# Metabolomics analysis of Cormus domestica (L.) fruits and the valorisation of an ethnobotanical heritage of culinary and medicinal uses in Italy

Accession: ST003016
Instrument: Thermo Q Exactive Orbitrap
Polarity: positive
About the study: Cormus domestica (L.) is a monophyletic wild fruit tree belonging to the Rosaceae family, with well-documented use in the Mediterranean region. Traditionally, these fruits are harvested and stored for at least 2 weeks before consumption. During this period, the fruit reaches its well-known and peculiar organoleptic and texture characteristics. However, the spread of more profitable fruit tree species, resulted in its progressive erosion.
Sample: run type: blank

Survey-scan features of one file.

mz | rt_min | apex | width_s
273.2060 | 9.83 | 5.1e6 | 2
116.9858 | 9.84 | 5.8e7 | 4
357.2610 | 9.84 | 3.8e6 | 2
401.2871 | 9.86 | 3.4e6 | 2
425.2145 | 9.89 | 2.4e7 | 3
403.2325 | 9.89 | 5.0e6 | 2
149.0121 | 9.91 | 6.8e7 | 7
311.1262 | 9.91 | 3.3e6 | 4
393.3086 | 9.92 | 3.1e6 | 3
353.2661 | 9.93 | 6.0e6 | 2
116.9858 | 9.94 | 6.1e7 | 3
402.3577 | 9.94 | 5.9e6 | 3
360.3623 | 9.96 | 7.5e6 | 3
149.0121 | 9.97 | 7.0e7 | 3
90.9766 | 9.97 | 9.9e6 | 55
116.9858 | 9.98 | 5.8e7 | 2
116.9858 | 10.03 | 5.9e7 | 3
90.9766 | 10.03 | 9.7e6 | 4
116.9858 | 10.05 | 6.0e7 | 1
116.9858 | 10.08 | 6.2e7 | 4
353.2660 | 10.08 | 4.6e6 | 3
312.3623 | 10.13 | 4.2e6 | 3
116.9858 | 10.20 | 6.5e7 | 3
323.2555 | 10.20 | 6.0e6 | 2
116.9858 | 10.21 | 6.1e7 | 2
228.2320 | 10.22 | 4.1e6 | 3
250.2139 | 10.23 | 4.4e6 | 3
388.3936 | 10.25 | 2.3e7 | 3
297.2399 | 10.26 | 4.2e6 | 4
365.2661 | 10.28 | 1.0e7 | 3
149.0120 | 10.28 | 7.4e7 | 14
341.2661 | 10.28 | 1.0e7 | 3
385.2922 | 10.29 | 1.3e7 | 3
149.0121 | 10.30 | 7.4e7 | 1
429.3185 | 10.30 | 1.4e7 | 4
473.3447 | 10.30 | 8.1e6 | 5
424.3630 | 10.30 | 2.7e6 | 4
125.9861 | 10.30 | 4.4e6 | 103
517.3709 | 10.30 | 4.1e6 | 5
468.3893 | 10.31 | 3.0e6 | 4
